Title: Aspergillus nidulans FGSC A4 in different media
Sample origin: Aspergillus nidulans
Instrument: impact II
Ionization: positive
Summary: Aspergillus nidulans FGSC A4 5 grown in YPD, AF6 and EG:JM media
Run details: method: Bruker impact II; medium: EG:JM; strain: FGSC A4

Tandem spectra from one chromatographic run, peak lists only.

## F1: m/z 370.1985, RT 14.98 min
    129.049 <46>
    198.029 <56>
    212.045 <76>
    215.974 <69>
    226.061 <52>
    227.124 <100>
    240.078 <88>
    254.093 <70>
    260.876 <37>
    268.109 <43>
    310.157 <51>
    328.168 <35>
    347.818 <29>
    368.386 <39>

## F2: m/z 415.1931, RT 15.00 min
    116.959 <33>
    141.954 <38>
    159.965 <45>
    167.979 <40>
    169.998 <100>
    184.012 <71>
    198.030 <84>
    212.044 <81>
    225.840 <35>
    231.050 <33>
    268.106 <46>
    279.190 <33>
    295.192 <41>
    396.420 <39>

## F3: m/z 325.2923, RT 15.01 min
    174.987 <24>
    234.859 <14>
    242.796 <71>
    244.794 <18>
    245.803 <15>
    252.870 <18>
    260.807 <20>
    264.868 <14>
    275.887 <21>
    283.824 <23>
    285.277 <100>
    286.280 <19>
    303.830 <16>
    325.291 <77>

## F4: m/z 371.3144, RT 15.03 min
    129.050 <23>
    169.996 <41>
    184.012 <39>
    198.030 <36>
    212.045 <75>
    215.974 <80>
    226.062 <91>
    227.125 <100>
    240.077 <88>
    254.093 <62>
    268.112 <45>
    310.158 <43>
    327.208 <28>
    328.171 <32>

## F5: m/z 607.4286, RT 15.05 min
    155.982 <26>
    169.997 <30>
    184.013 <50>
    198.029 <24>
    211.140 <28>
    212.044 <20>
    254.097 <30>
    281.047 <28>
    310.156 <76>
    311.163 <100>
    329.174 <42>
    355.070 <26>
    430.986 <21>
    471.113 <35>

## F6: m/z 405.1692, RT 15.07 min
    133.082 <22>
    149.936 <26>
    155.982 <100>
    169.997 <96>
    184.013 <51>
    198.029 <89>
    212.046 <74>
    226.061 <54>
    239.070 <30>
    240.078 <29>
    266.093 <29>
    267.102 <35>
    281.118 <30>
    327.210 <43>

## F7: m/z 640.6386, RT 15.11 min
    149.041 <3>
    311.158 <3>
    311.311 <11>
    312.315 <6>
    329.321 <22>
    330.324 <3>
    371.312 <4>
    387.312 <6>
    507.318 <7>
    508.321 <3>
    605.431 <5>
    606.429 <5>
    607.425 <3>
    640.634 <100>

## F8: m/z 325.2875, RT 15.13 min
    174.987 <52>
    183.097 <34>
    242.797 <50>
    244.795 <28>
    252.871 <27>
    260.810 <25>
    267.267 <23>
    275.888 <33>
    279.091 <29>
    283.823 <30>
    285.277 <100>
    285.822 <21>
    286.280 <34>
    325.291 <87>

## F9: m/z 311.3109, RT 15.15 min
    165.121 <31>
    169.997 <30>
    184.857 <34>
    185.888 <51>
    197.112 <28>
    205.998 <36>
    209.868 <31>
    220.976 <28>
    250.897 <35>
    254.867 <33>
    256.262 <69>
    272.874 <46>
    279.229 <100>
    309.129 <34>

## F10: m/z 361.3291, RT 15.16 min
    116.048 <54>
    181.011 <33>
    200.959 <38>
    235.964 <31>
    239.964 <58>
    241.963 <48>
    255.826 <33>
    257.049 <32>
    259.856 <34>
    273.915 <43>
    321.067 <31>
    323.224 <34>
    325.291 <100>
    358.983 <83>

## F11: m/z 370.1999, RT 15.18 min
    129.049 <70>
    165.086 <31>
    184.013 <37>
    198.030 <54>
    212.046 <89>
    215.973 <81>
    226.061 <77>
    227.125 <83>
    240.078 <100>
    241.081 <36>
    254.093 <53>
    310.156 <41>
    328.169 <58>
    368.388 <39>

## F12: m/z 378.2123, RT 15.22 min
    195.118 <100>
    227.232 <42>
    254.094 <64>
    282.125 <44>
    295.193 <90>
    313.202 <62>
    319.177 <64>
    320.174 <33>
    337.183 <100>
    341.164 <48>
    355.196 <70>
    358.253 <37>
    361.330 <33>
    363.309 <79>

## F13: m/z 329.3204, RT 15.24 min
    174.986 <40>
    183.097 <45>
    211.931 <33>
    224.046 <41>
    244.795 <51>
    246.860 <28>
    248.853 <32>
    254.865 <45>
    261.813 <56>
    262.805 <44>
    285.278 <100>
    286.279 <36>
    286.815 <29>
    326.345 <30>

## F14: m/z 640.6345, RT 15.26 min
    119.029 <40>
    127.088 <14>
    133.044 <40>
    149.039 <24>
    157.136 <15>
    199.183 <14>
    213.200 <13>
    295.280 <14>
    311.312 <100>
    312.314 <18>
    313.291 <17>
    329.322 <71>
    330.323 <41>
    640.639 <16>

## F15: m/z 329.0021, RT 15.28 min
    174.987 <40>
    183.097 <26>
    244.794 <24>
    252.993 <12>
    262.806 <10>
    280.095 <12>
    285.277 <100>
    285.819 <19>
    286.278 <22>
    292.017 <14>
    303.286 <13>
    311.310 <18>
    325.290 <36>
    326.293 <31>

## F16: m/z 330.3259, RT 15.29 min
    118.080 <40>
    151.071 <52>
    172.857 <100>
    184.858 <55>
    184.907 <41>
    188.987 <44>
    189.862 <67>
    190.980 <47>
    200.862 <54>
    207.030 <61>
    240.867 <42>
    250.835 <40>
    270.274 <40>
    277.834 <51>

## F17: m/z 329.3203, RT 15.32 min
    135.116 <44>
    168.865 <100>
    172.859 <69>
    188.939 <61>
    190.972 <63>
    200.849 <51>
    208.836 <50>
    232.767 <61>
    237.833 <50>
    244.794 <90>
    244.884 <61>
    249.829 <60>
    253.878 <45>
    277.836 <55>

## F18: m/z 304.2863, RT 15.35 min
    172.856 <100>
    174.874 <45>
    190.869 <53>
    194.935 <65>
    200.863 <76>
    204.933 <39>
    217.854 <51>
    218.863 <47>
    221.957 <63>
    227.197 <71>
    235.867 <45>
    254.866 <47>
    262.856 <88>
    280.864 <67>

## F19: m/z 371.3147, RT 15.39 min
    113.957 <79>
    129.050 <91>
    141.965 <68>
    155.983 <76>
    168.991 <100>
    201.860 <60>
    202.953 <83>
    207.977 <75>
    210.029 <59>
    215.973 <64>
    225.055 <62>
    251.839 <76>
    257.150 <60>
    281.204 <74>

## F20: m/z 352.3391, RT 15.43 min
    113.970 <47>
    129.104 <40>
    148.926 <45>
    157.137 <40>
    168.993 <39>
    172.857 <62>
    173.983 <60>
    189.978 <41>
    214.870 <58>
    217.867 <36>
    226.925 <47>
    227.199 <100>
    228.197 <39>
    333.206 <42>

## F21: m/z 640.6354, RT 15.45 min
    119.028 <19>
    133.044 <32>
    149.039 <15>
    171.153 <14>
    172.155 <14>
    199.183 <21>
    213.199 <21>
    227.216 <19>
    245.227 <18>
    309.293 <22>
    311.311 <100>
    312.311 <14>
    329.322 <91>
    330.325 <21>

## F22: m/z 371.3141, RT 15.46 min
    129.050 <46>
    141.966 <100>
    145.962 <43>
    155.981 <50>
    169.999 <50>
    184.014 <67>
    192.956 <61>
    210.004 <47>
    212.044 <51>
    225.834 <45>
    226.058 <46>
    263.855 <49>
    265.859 <46>
    368.388 <71>

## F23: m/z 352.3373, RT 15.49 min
    114.032 <46>
    141.103 <47>
    142.974 <41>
    152.012 <40>
    172.857 <37>
    179.047 <43>
    189.124 <46>
    201.163 <38>
    204.830 <46>
    214.871 <64>
    219.970 <44>
    227.198 <100>
    245.045 <39>
    267.841 <43>

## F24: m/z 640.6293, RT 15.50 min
    311.310 <17>
    312.316 <4>
    329.322 <12>
    330.327 <9>
    371.318 <5>
    387.310 <5>
    388.315 <3>
    405.323 <3>
    507.319 <7>
    508.318 <5>
    605.433 <8>
    606.428 <4>
    623.441 <3>
    640.633 <100>

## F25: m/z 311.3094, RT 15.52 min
    164.870 <47>
    183.895 <31>
    184.856 <39>
    190.835 <45>
    203.898 <35>
    204.885 <46>
    210.872 <46>
    211.996 <32>
    222.910 <35>
    225.864 <36>
    228.842 <30>
    244.877 <35>
    256.259 <100>
    257.836 <29>

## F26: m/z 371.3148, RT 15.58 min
    129.050 <44>
    169.998 <58>
    198.029 <53>
    212.046 <100>
    215.974 <86>
    226.062 <82>
    227.126 <87>
    240.078 <94>
    254.093 <38>
    268.111 <45>
    282.125 <32>
    327.208 <52>
    355.068 <36>
    368.389 <57>

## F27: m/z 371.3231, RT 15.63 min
    129.048 <29>
    184.014 <57>
    198.030 <36>
    212.045 <65>
    215.973 <94>
    226.060 <67>
    227.124 <100>
    240.078 <44>
    241.177 <22>
    254.095 <40>
    281.121 <18>
    282.124 <18>
    310.156 <26>
    327.210 <23>

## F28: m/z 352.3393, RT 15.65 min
    127.086 <56>
    157.871 <28>
    171.150 <55>
    172.858 <54>
    172.950 <33>
    173.984 <37>
    175.997 <25>
    198.169 <30>
    227.197 <100>
    235.837 <40>
    247.854 <24>
    252.050 <31>
    295.192 <30>
    299.852 <28>

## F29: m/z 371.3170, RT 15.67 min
    129.049 <52>
    147.059 <28>
    184.013 <29>
    212.046 <52>
    215.974 <56>
    226.062 <54>
    227.124 <100>
    240.077 <87>
    254.093 <69>
    282.125 <24>
    310.157 <50>
    328.168 <25>
    363.233 <26>
    368.391 <24>

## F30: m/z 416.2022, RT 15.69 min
    149.018 <50>
    239.232 <22>
    271.154 <70>
    295.191 <27>
    296.144 <33>
    308.164 <24>
    310.157 <100>
    328.170 <23>
    330.173 <23>
    338.188 <54>
    339.197 <30>
    352.842 <24>
    370.197 <29>
    397.188 <26>
